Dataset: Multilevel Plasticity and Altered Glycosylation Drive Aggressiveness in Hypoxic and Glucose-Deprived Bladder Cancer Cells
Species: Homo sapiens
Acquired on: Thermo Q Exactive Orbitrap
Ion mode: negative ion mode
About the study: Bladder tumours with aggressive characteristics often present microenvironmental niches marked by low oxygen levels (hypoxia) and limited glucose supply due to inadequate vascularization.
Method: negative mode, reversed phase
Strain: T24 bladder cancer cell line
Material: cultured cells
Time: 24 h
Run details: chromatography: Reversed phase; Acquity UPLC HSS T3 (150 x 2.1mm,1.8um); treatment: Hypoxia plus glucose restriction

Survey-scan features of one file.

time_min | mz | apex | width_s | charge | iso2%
12.95 | 469.2856 | 1.3e5 | 17 | - | -
12.95 | 224.0601 | 1.1e5 | 111 | - | -
12.95 | 248.9685 | 8.7e4 | 157 | - | -
12.95 | 377.2379 | 6.3e4 | 12 | - | -
12.95 | 484.7120 | 5.5e4 | 8 | - | -
12.95 | 217.8494 | 5.3e4 | 39 | - | -
12.97 | 137.9859 | 5.7e5 | 270 | - | -
12.97 | 144.9003 | 5.4e5 | 42 | - | -
12.97 | 280.5975 | 4.4e5 | 8 | 2 | -
12.97 | 143.9118 | 3.4e5 | 9 | - | -
12.97 | 146.9045 | 2.7e5 | 34 | - | -
12.97 | 143.8962 | 1.9e5 | 28 | - | -
12.97 | 143.9210 | 1.7e5 | 5 | - | -
12.97 | 390.2699 | 1.7e5 | 18 | - | -
12.97 | 143.9470 | 1.6e5 | 24 | - | -
12.97 | 230.8747 | 1.5e5 | 30 | - | -
12.97 | 264.6115 | 1.3e5 | 7 | - | -
12.97 | 95.9424 | 1.1e5 | 31 | - | -
12.97 | 145.9079 | 7.6e4 | 18 | - | -
12.97 | 112.9264 | 6.9e4 | 10 | - | -
12.97 | 227.8616 | 6.0e4 | 25 | - | -
12.97 | 248.8444 | 5.9e4 | 7 | - | -
12.97 | 291.9280 | 5.6e4 | 27 | - | -
13.00 | 473.2841 | 3.8e5 | 18 | 1 | -
13.00 | 490.7122 | 3.4e5 | 29 | 2 | -
13.00 | 504.7284 | 2.9e5 | 30 | 2 | -
13.00 | 167.9426 | 1.9e5 | 49 | - | -
13.00 | 502.7124 | 1.9e5 | 18 | 2 | -
13.00 | 146.0210 | 1.6e5 | 8 | - | -
13.00 | 224.8870 | 1.3e5 | 12 | - | -
13.00 | 173.8287 | 7.8e4 | 150 | - | -
13.00 | 475.7342 | 6.9e4 | 30 | - | -
13.00 | 115.9270 | 6.6e4 | 14 | - | -
13.00 | 175.8874 | 5.3e4 | 9 | - | -
13.00 | 169.0265 | 5.3e4 | 13 | - | -
13.02 | 491.7205 | 6.6e5 | 37 | 2 | -
13.02 | 180.0333 | 4.1e5 | 120 | - | -
13.02 | 143.8919 | 3.6e5 | 13 | - | -
13.02 | 477.7044 | 3.3e5 | 24 | 2 | -
13.02 | 194.8898 | 2.2e5 | 37 | - | -
13.02 | 224.8490 | 1.6e5 | 10 | - | -
13.02 | 116.9338 | 1.3e5 | 22 | - | -
13.02 | 503.7205 | 1.2e5 | 21 | 2 | -
13.02 | 101.0010 | 9.4e4 | 104 | - | -
13.02 | 515.7204 | 9.4e4 | 18 | - | -
13.02 | 135.9356 | 9.4e4 | 18 | - | -
13.02 | 118.9319 | 8.4e4 | 225 | - | -
13.02 | 470.7148 | 8.2e4 | 21 | - | -
13.02 | 156.9911 | 7.3e4 | 16 | - | -
13.02 | 513.3119 | 5.9e4 | 8 | - | -
13.02 | 200.9547 | 5.8e4 | 76 | - | -
13.02 | 199.1703 | 5.7e4 | 102 | - | -
13.02 | 194.8558 | 5.3e4 | 9 | - | -
13.02 | 175.8603 | 5.1e4 | 11 | - | -
13.04 | 143.8899 | 2.9e5 | 10 | - | -
13.04 | 143.9090 | 1.9e5 | 14 | - | -
13.04 | 224.8460 | 1.4e5 | 12 | - | -
13.04 | 464.6964 | 1.2e5 | 24 | - | -
13.04 | 128.9314 | 9.5e4 | 39 | - | -
13.04 | 135.9528 | 9.1e4 | 32 | - | -
13.04 | 115.9130 | 7.2e4 | 16 | - | -
13.04 | 843.5532 | 6.1e4 | 81 | - | -
13.06 | 143.9108 | 2.8e5 | 17 | - | -
13.06 | 183.0038 | 8.4e4 | 21 | - | -
13.06 | 182.9800 | 5.0e4 | 135 | - | -
13.08 | 148.9059 | 3.9e5 | 88 | - | -
13.08 | 79.9521 | 1.9e5 | 13 | - | -
13.08 | 144.9812 | 1.5e5 | 17 | - | -
13.08 | 116.9331 | 1.4e5 | 12 | - | -
13.08 | 134.8850 | 1.2e5 | 18 | - | -
13.08 | 112.9779 | 1.2e5 | 18 | - | -
13.08 | 146.9552 | 1.1e5 | 18 | - | -
13.08 | 118.0078 | 1.0e5 | 18 | - | -
13.08 | 182.9744 | 9.3e4 | 17 | - | -
13.08 | 141.9135 | 9.1e4 | 18 | - | -
13.08 | 214.8762 | 5.0e4 | 7 | - | -
13.11 | 145.9997 | 2.5e5 | 14 | - | -
13.11 | 183.0008 | 7.0e4 | 11 | - | -
13.11 | 248.9519 | 6.7e4 | 13 | - | -
13.11 | 118.0108 | 6.6e4 | 13 | - | -
13.13 | 146.0190 | 1.6e5 | 13 | - | -
13.13 | 128.9961 | 1.6e5 | 59 | - | -
13.13 | 145.0008 | 1.4e5 | 20 | - | -
13.13 | 134.9027 | 1.2e5 | 21 | - | -
13.13 | 112.9913 | 1.1e5 | 21 | - | -
13.13 | 118.0221 | 9.8e4 | 18 | - | -
13.13 | 146.9753 | 9.2e4 | 18 | - | -
13.13 | 141.9327 | 8.4e4 | 16 | - | -
13.13 | 146.0043 | 7.6e4 | 40 | - | -
13.13 | 160.9350 | 7.4e4 | 45 | - | -
13.13 | 144.9853 | 6.7e4 | 107 | - | -
13.13 | 125.9361 | 6.0e4 | 14 | - | -
13.15 | 144.9848 | 7.4e4 | 42 | - | -
13.15 | 112.9797 | 5.9e4 | 9 | - | -
13.15 | 141.9174 | 4.5e4 | 9 | - | -
13.15 | 180.0160 | 4.4e4 | 41 | - | -
13.17 | 365.2380 | 6.3e4 | 16 | - | -
13.17 | 188.9354 | 4.5e4 | 24 | - | -
13.17 | 351.1856 | 4.5e4 | 20 | - | -
13.19 | 156.9911 | 6.3e4 | 13 | - | -
13.19 | 136.8979 | 5.9e4 | 78 | - | -
13.19 | 90.0267 | 4.8e4 | 16 | - | -
13.19 | 161.0211 | 4.8e4 | 17 | - | -
13.22 | 164.0209 | 3.7e5 | 207 | - | -
13.22 | 580.4966 | 1.5e5 | 12 | 1 | -
13.22 | 147.9622 | 5.0e4 | 52 | - | -
13.22 | 145.0378 | 4.7e4 | 55 | - | -
13.24 | 148.9059 | 3.4e5 | 11 | - | -
13.24 | 570.4677 | 2.3e5 | 12 | 1 | 32
13.24 | 325.0898 | 5.4e4 | 108 | - | -
13.24 | 188.0212 | 4.5e4 | 36 | - | -
13.26 | 188.0324 | 5.7e4 | 142 | - | -
13.28 | 146.9618 | 8.9e4 | 11 | - | -
13.28 | 144.9864 | 5.9e4 | 56 | - | -
13.28 | 507.7065 | 5.2e4 | 16 | - | -
13.30 | 179.0320 | 2.7e5 | 265 | - | -
13.30 | 297.2808 | 7.6e4 | 7 | - | -
13.30 | 792.5326 | 6.8e4 | 160 | - | -
13.30 | 146.9714 | 4.4e4 | 13 | - | -
13.33 | 135.0444 | 4.5e4 | 7 | - | -
13.37 | 328.9888 | 4.9e5 | 198 | - | -
13.37 | 509.3286 | 5.4e4 | 9 | - | -
13.37 | 182.8742 | 5.1e4 | 73 | - | -
13.37 | 200.0326 | 4.8e4 | 85 | - | -
13.37 | 186.0259 | 4.7e4 | 17 | - | -
13.39 | 826.5640 | 1.1e5 | 95 | 1 | -
13.39 | 111.0021 | 5.3e4 | 143 | - | -
13.39 | 101.9808 | 4.6e4 | 17 | - | -
13.39 | 169.0867 | 4.4e4 | 9 | - | -
13.41 | 522.3241 | 4.7e5 | 8 | 1 | -
13.41 | 886.5568 | 3.6e5 | 185 | - | -
13.41 | 112.9541 | 1.9e5 | 8 | - | -
13.41 | 599.3226 | 1.4e5 | 81 | 1 | -
13.41 | 505.3344 | 1.2e5 | 9 | - | -
13.41 | 495.3052 | 7.9e4 | 12 | - | -
13.41 | 127.9957 | 7.5e4 | 179 | - | -
13.41 | 191.0208 | 7.4e4 | 151 | - | -
13.41 | 489.2794 | 7.3e4 | 17 | - | -
13.41 | 762.5682 | 5.7e4 | 138 | - | -
13.41 | 726.5190 | 4.8e4 | 15 | - | -
13.41 | 103.0391 | 4.2e4 | 25 | - | -
13.41 | 716.5260 | 4.2e4 | 11 | - | -
13.44 | 223.0287 | 4.9e4 | 33 | - | -
13.44 | 134.0352 | 4.7e4 | 39 | - | -
13.46 | 273.0212 | 1.1e5 | 176 | - | -
13.46 | 459.3286 | 4.8e4 | 7 | - | -
13.46 | 145.0863 | 4.5e4 | 9 | - | -
13.48 | 156.9910 | 7.2e4 | 13 | - | -
13.48 | 90.0267 | 6.2e4 | 39 | - | -
13.48 | 144.9448 | 5.1e4 | 44 | - | -
13.50 | 230.9866 | 4.6e4 | 49 | - | -
13.50 | 163.0256 | 4.6e4 | 107 | - | -
13.53 | 124.0337 | 5.7e4 | 40 | - | -
13.53 | 135.0437 | 5.0e4 | 25 | - | -
13.55 | 349.2430 | 1.2e5 | 21 | - | -
13.55 | 511.3058 | 9.7e4 | 39 | - | -
13.55 | 212.9793 | 4.9e4 | 55 | - | -
13.55 | 911.5693 | 4.4e4 | 19 | - | -
13.57 | 128.9960 | 1.7e5 | 5 | - | -
13.59 | 151.0142 | 5.1e4 | 120 | - | -
13.59 | 144.9970 | 4.8e4 | 23 | - | -
13.61 | 96.0193 | 1.2e5 | 225 | - | -
13.61 | 229.9979 | 5.6e4 | 65 | - | -
13.61 | 142.0154 | 5.2e4 | 80 | - | -
13.64 | 148.9059 | 4.1e5 | 33 | - | -
13.64 | 127.9264 | 1.0e5 | 32 | - | -
13.64 | 346.8728 | 5.2e4 | 33 | - | -
13.64 | 168.9889 | 4.3e4 | 23 | - | -
13.66 | 116.9332 | 1.2e5 | 21 | - | -
13.66 | 241.0727 | 9.6e4 | 25 | - | -
13.68 | 154.9650 | 4.6e4 | 41 | - | -
13.70 | 845.5702 | 5.2e4 | 53 | - | -
13.70 | 112.9807 | 4.7e4 | 9 | - | -
13.70 | 141.9176 | 4.5e4 | 9 | - | -
13.73 | 182.9852 | 1.1e5 | 146 | - | -
13.75 | 853.5816 | 4.7e4 | 51 | - | -
13.75 | 369.8792 | 4.4e4 | 11 | - | -
13.77 | 255.0104 | 5.6e4 | 65 | - | -
13.77 | 249.0783 | 5.4e4 | 21 | - | -
13.77 | 459.3287 | 4.6e4 | 7 | - | -
13.79 | 110.0068 | 4.8e4 | 12 | - | -
13.81 | 746.5152 | 1.5e5 | 162 | - | -
13.81 | 828.5794 | 1.1e5 | 135 | 1 | -
13.81 | 819.5198 | 6.4e4 | 69 | - | -
13.81 | 433.7410 | 6.2e4 | 13 | - | -
13.81 | 154.9420 | 4.3e4 | 24 | - | -
13.84 | 248.0806 | 5.1e5 | 20 | 2 | -
13.84 | 750.5317 | 3.7e5 | 128 | - | -
13.84 | 796.5516 | 7.8e4 | 148 | - | -
13.86 | 831.5983 | 1.3e5 | 155 | - | -
13.86 | 112.9540 | 1.3e5 | 9 | - | -
13.86 | 478.2058 | 8.6e4 | 96 | - | -
13.86 | 156.9912 | 7.1e4 | 23 | - | -
13.86 | 148.0255 | 4.7e4 | 65 | - | -
13.86 | 99.0078 | 4.4e4 | 5 | - | -
13.88 | 169.8769 | 5.1e5 | 236 | - | -
13.88 | 460.7657 | 1.1e5 | 47 | - | -
13.88 | 172.0024 | 7.4e4 | 177 | - | -
13.88 | 150.0302 | 6.2e4 | 156 | - | -
13.88 | 869.5672 | 5.0e4 | 65 | - | -
